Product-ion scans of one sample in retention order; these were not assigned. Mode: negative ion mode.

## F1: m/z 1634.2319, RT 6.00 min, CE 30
strong (33-100%): 304.247 772.587 | medium (8-33%): 105.669 177.355 255.234 281.249 637.079 711.448 1536.502

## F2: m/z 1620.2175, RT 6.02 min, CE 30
strong (33-100%): 281.246 304.237 | medium (8-33%): 90.135 104.713 140.669 170.016 194.170 713.615 847.299

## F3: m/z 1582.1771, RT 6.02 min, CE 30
strong (33-100%): 283.265 304.260 331.264 794.558 | medium (8-33%): 80.455 137.990 139.030 150.762 333.240 340.664 501.270 711.386 1113.558

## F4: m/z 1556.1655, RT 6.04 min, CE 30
strong (33-100%): 283.264 305.249 | medium (8-33%): 284.267 304.239 306.252 768.555 769.559 | weak (0-8%): 480.312

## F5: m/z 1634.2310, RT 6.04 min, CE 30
strong (33-100%): 281.249 283.264 304.250 772.584 | medium (8-33%): 75.017 97.883 107.240 166.031 391.961 711.670 711.807 1168.905 1379.456 1430.984

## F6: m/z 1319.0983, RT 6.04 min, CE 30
strong (33-100%): 305.251 | medium (8-33%): 118.936 181.151 283.265 304.229 304.266 316.939 385.214 419.972 475.758 768.549 914.926

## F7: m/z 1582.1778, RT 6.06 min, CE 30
strong (33-100%): 283.263 304.247 305.249 331.265 | medium (8-33%): 162.794 209.189 229.827 534.455 590.619 713.992 768.559

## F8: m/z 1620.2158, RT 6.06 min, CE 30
strong (33-100%): 281.248 304.256 772.584 | medium (8-33%): 72.188 89.200 99.341 730.810

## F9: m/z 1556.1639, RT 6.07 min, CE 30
strong (33-100%): 283.264 305.249 768.558 | medium (8-33%): 304.256 | weak (0-8%): 78.958 140.010 480.309 712.818

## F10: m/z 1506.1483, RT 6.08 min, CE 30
strong (33-100%): 269.249 | medium (8-33%): 304.240 718.540 | weak (0-8%): 88.172 106.887 131.207 158.307 193.010 293.174 308.827 411.435 432.569 712.737 946.067

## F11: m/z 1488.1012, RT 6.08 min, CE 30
strong (33-100%): 269.248 283.263 304.250 305.249 768.556 | medium (8-33%): 131.114 428.346

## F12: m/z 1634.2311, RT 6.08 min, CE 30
strong (33-100%): 281.249 304.233 | medium (8-33%): 71.815 102.642 108.974 226.951 304.521 375.989

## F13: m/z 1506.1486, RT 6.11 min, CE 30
strong (33-100%): 269.248 718.538 | medium (8-33%): 255.233 304.233 711.371 | weak (0-8%): 83.425 119.009 154.860 453.384 486.374 1117.197 1267.052

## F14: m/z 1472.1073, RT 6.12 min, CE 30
strong (33-100%): 269.251 304.239 333.283 752.558 | medium (8-33%): 274.321 311.963 376.298 395.397 597.141 1310.763 1464.163

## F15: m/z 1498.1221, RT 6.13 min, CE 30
strong (33-100%): 281.250 304.248 333.281 752.556 | medium (8-33%): 179.047 179.068 281.780 283.265 305.247 385.220 475.221 525.073 558.974 656.400 711.360 744.553 1000.688 1249.832

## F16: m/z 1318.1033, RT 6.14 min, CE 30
strong (33-100%): 304.235 333.281 752.558 | medium (8-33%): 102.133 269.720 304.272 796.991

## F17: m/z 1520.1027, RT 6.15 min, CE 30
strong (33-100%): 281.249 304.240 333.281 | medium (8-33%): 86.111 108.881 121.849 283.263 304.275 490.022 712.554 744.549 752.560

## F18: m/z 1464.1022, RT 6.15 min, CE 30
strong (33-100%): 269.248 281.250 304.265 711.530 | medium (8-33%): 95.107 207.137 260.083 313.709 378.650 380.925 634.867

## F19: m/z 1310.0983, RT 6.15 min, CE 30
strong (33-100%): 281.248 304.244 744.551 | medium (8-33%): 283.264 | weak (0-8%): 469.531 598.276 682.014

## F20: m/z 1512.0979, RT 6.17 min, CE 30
strong (33-100%): 281.248 283.265 | medium (8-33%): 304.251 590.039 610.105 711.380 744.559 | weak (0-8%): 71.451 87.105 177.456 546.854 554.008 571.684 1262.037

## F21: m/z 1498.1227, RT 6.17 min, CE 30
strong (33-100%): 281.249 333.280 744.560 752.562 | medium (8-33%): 283.265 304.235 | weak (0-8%): 140.010 436.284 480.315 1072.991 1301.796

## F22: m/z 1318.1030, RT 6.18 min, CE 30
strong (33-100%): 333.280 752.557 | medium (8-33%): 304.245 | weak (0-8%): 107.908 195.845 436.285 711.348

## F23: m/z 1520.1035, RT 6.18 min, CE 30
strong (33-100%): 281.249 304.249 333.280 | medium (8-33%): 76.186 78.710 153.738 216.568 334.285 357.072 712.911 713.034

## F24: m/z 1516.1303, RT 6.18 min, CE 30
strong (33-100%): 281.248 304.258 | medium (8-33%): 132.564 250.256 304.221 711.398 727.862 1131.669

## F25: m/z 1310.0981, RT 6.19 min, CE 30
strong (33-100%): 113.023 281.248 283.264 304.244 744.556 | medium (8-33%): 71.013 101.023 161.045 246.192 683.339 892.905 | weak (0-8%): 80.977

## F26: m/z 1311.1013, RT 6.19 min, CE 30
strong (33-100%): 281.249 304.231 | medium (8-33%): 81.098 113.024 158.071 282.253 283.264 361.096 452.068 711.319 744.560

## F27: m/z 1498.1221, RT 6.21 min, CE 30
strong (33-100%): 281.248 333.281 752.555 | medium (8-33%): 75.957 283.266 304.262 744.555 | weak (0-8%): 293.734 432.826 563.206 668.574

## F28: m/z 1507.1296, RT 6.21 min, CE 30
strong (33-100%): 304.245 333.282 | medium (8-33%): 73.118 105.289 126.412 223.937 234.460 334.284 432.275 469.022 712.860 753.571 1214.658 1241.160 1419.765 1470.091

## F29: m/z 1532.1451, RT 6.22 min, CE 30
strong (33-100%): 304.257 333.282 | medium (8-33%): 78.776 117.137 165.498 166.058 212.334 281.249 303.456 507.690 632.353 1078.320

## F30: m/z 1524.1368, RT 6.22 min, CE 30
strong (33-100%): 281.249 304.259 333.278 | medium (8-33%): 73.979 109.302 111.553 118.151 130.706 161.255 283.265 565.746 744.557 778.579 988.602 1064.573

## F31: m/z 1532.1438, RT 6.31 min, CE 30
strong (33-100%): 304.256 305.249 331.266 | medium (8-33%): 131.440 349.311 352.215 389.501 752.555 778.579 828.301

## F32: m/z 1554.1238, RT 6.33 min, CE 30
strong (33-100%): 304.255 305.249 331.265 711.453 | medium (8-33%): 134.993 156.409 158.970 206.680 330.558 562.041 752.549 778.571 1270.755

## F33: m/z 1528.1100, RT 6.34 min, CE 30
strong (33-100%): 305.250 | medium (8-33%): 127.990 304.226 304.262 364.233 1057.378

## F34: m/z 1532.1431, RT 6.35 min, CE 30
strong (33-100%): 304.226 304.267 305.249 331.265 778.572 | medium (8-33%): 83.170 103.334 179.724 195.775 212.236 397.458 464.314 713.068 752.556 1147.266 1433.853

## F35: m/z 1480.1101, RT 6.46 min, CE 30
strong (33-100%): 281.249 309.280 728.561 | medium (8-33%): 304.233 | weak (0-8%): 342.943 356.787 425.291 495.834 541.051

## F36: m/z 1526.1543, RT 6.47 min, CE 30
strong (33-100%): 281.249 304.224 304.264 333.280 796.584 | medium (8-33%): 74.759 85.286 98.848 109.034 283.265 304.794 420.934 654.368 713.032 728.559

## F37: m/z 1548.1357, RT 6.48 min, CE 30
strong (33-100%): 281.248 304.264 | medium (8-33%): 99.356 112.685 115.856 283.264 333.279 336.564 366.432 399.627 555.010 728.558 1138.650 1353.357

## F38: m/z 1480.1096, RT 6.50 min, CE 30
strong (33-100%): 281.248 | medium (8-33%): 304.231 728.561 | weak (0-8%): 78.958 134.990 575.054

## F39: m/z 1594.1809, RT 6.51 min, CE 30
strong (33-100%): 304.237 333.280 | medium (8-33%): 181.603 265.834 353.214 574.511 591.330

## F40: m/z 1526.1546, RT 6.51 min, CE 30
strong (33-100%): 281.249 304.263 333.281 | medium (8-33%): 77.790 86.884 96.896 152.241 184.073 278.103 383.542 673.220 713.050 728.566 796.588 1418.080

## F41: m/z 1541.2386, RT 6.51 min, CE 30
strong (33-100%): 281.248 | medium (8-33%): 282.252 304.228 304.268 713.969 728.558 729.563 1197.034 | weak (0-8%): 81.374 83.855 422.687 708.079 915.077 981.889 1176.263 1313.602

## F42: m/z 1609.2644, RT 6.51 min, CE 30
strong (33-100%): 283.265 333.280 796.588 | medium (8-33%): 72.059 80.967 304.227 334.283 357.274 631.851 638.672 711.520 776.030 797.582 950.711

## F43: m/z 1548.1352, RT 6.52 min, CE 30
strong (33-100%): 281.251 304.255 | medium (8-33%): 103.144 106.952 148.840 317.120 333.280 419.267 424.164 649.316 713.343 1443.856

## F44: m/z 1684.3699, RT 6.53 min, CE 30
strong (33-100%): 78.958 168.042 797.660 798.663 | medium (8-33%): 304.258 | weak (0-8%): 94.538 103.031 104.024 131.023 131.618 180.077 675.499 745.810 789.316 1570.795

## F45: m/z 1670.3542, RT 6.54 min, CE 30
strong (33-100%): 78.958 168.042 304.243 797.659 798.659 | medium (8-33%): 101.413 151.736 274.174 575.666 711.441 832.378 1608.028 | weak (0-8%): 70.708 88.076

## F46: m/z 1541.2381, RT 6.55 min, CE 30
strong (33-100%): 281.250 304.235 728.570 | medium (8-33%): 133.117 163.015 245.137 245.342 253.351 275.388 304.271 309.277 446.749 471.880 713.109 1056.197 | weak (0-8%): 84.759 97.145

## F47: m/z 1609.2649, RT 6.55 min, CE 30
strong (33-100%): 304.229 304.269 333.280 | medium (8-33%): 122.459 248.989 283.266 334.285 714.339 769.614 796.581 797.596 834.484 1564.969

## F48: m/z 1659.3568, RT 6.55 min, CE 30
strong (33-100%): 78.958 168.043 304.238 771.632 772.650 797.652 798.653 | medium (8-33%): 70.384 79.206 81.388 92.589 138.321 252.845 388.498 495.745 711.432

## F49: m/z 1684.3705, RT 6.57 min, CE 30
strong (33-100%): 78.958 168.042 797.655 798.660 | medium (8-33%): 304.233 | weak (0-8%): 88.628 118.053 137.866 304.267 797.499 1393.612

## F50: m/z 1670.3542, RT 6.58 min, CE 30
strong (33-100%): 78.958 168.043 304.230 797.658 798.666 | medium (8-33%): 94.091 121.818 714.240

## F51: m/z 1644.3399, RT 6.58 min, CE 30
strong (33-100%): 304.246 | medium (8-33%): 73.288 73.796 81.818 87.335 93.235 97.420 110.405 158.487 168.044 264.722 278.396 303.799 448.815 507.688 711.400 1300.697

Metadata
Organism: Homo sapiens
Acquired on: Thermo Q Exactive HF hybrid Orbitrap
Method: reversed phase C18, negative mode
Material: iPSC-derived cardiomyocytes
Mass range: highmz
Genotype: HADHA mutant
Time: 6 days
Treatment: fatty acid supplementation
Title: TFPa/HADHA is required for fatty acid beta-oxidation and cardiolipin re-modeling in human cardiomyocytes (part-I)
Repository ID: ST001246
